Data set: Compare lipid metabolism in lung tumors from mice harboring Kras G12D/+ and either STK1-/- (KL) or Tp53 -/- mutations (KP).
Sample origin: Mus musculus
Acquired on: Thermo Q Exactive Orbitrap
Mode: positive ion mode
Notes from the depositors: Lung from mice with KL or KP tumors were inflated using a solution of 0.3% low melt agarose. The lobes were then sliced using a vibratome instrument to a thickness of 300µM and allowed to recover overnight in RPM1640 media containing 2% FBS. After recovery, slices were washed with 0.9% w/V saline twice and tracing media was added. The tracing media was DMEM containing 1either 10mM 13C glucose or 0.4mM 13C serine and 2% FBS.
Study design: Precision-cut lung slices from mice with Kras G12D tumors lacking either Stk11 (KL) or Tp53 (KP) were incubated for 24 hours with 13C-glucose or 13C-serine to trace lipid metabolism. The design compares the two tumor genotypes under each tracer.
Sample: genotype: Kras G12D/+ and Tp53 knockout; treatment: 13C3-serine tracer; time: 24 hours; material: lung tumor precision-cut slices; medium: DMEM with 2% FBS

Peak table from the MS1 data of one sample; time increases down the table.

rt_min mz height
17.65 519.514 7.1e5
17.65 671.644 6.6e5
17.66 906.822 2.7e6
17.66 934.773 1.7e6
17.66 1321.242 9.8e5
17.66 861.731 6.9e5
17.68 706.707 1.7e6
17.68 774.712 1.6e6
17.68 887.738 7.7e5
17.69 935.746 3.2e6
17.70 1319.235 1.6e6
17.70 825.695 1.5e6
17.71 905.758 5.8e6
17.71 885.731 3.4e6
17.71 688.697 1.5e6
17.71 651.608 7.5e5
17.71 949.747 7.3e5
17.71 674.593 5.9e6
17.71 908.767 4.1e6
17.71 973.725 3.6e6
17.71 899.710 2.9e6
17.71 849.695 2.4e6
17.71 936.750 1.9e6
17.71 989.700 1.3e6
17.71 921.733 1.0e6
17.71 707.711 9.3e5
17.72 1324.191 1.5e6
17.72 942.825 7.2e5
17.73 948.741 1.2e6
17.73 966.825 7.7e5
17.73 1019.952 7.4e5
17.73 865.669 6.7e5
17.74 850.698 1.4e6
17.74 924.743 7.8e5
17.74 915.684 7.8e5
17.77 1325.194 1.4e6
17.80 689.564 1.4e6
17.90 813.686 1.9e6
17.90 815.702 9.6e5
17.90 760.587 9.3e5
17.90 811.670 7.6e5
17.91 734.571 2.4e6
17.91 782.570 7.6e5
17.91 706.539 6.9e5
17.97 837.550 7.9e5
17.98 794.574 6.6e5
17.99 812.545 4.6e6
17.99 788.546 1.5e6
17.99 815.555 1.5e6
17.99 836.546 1.3e6
17.99 834.527 8.9e5
18.00 793.571 1.7e6
18.00 839.556 8.7e5
18.00 762.530 8.5e5
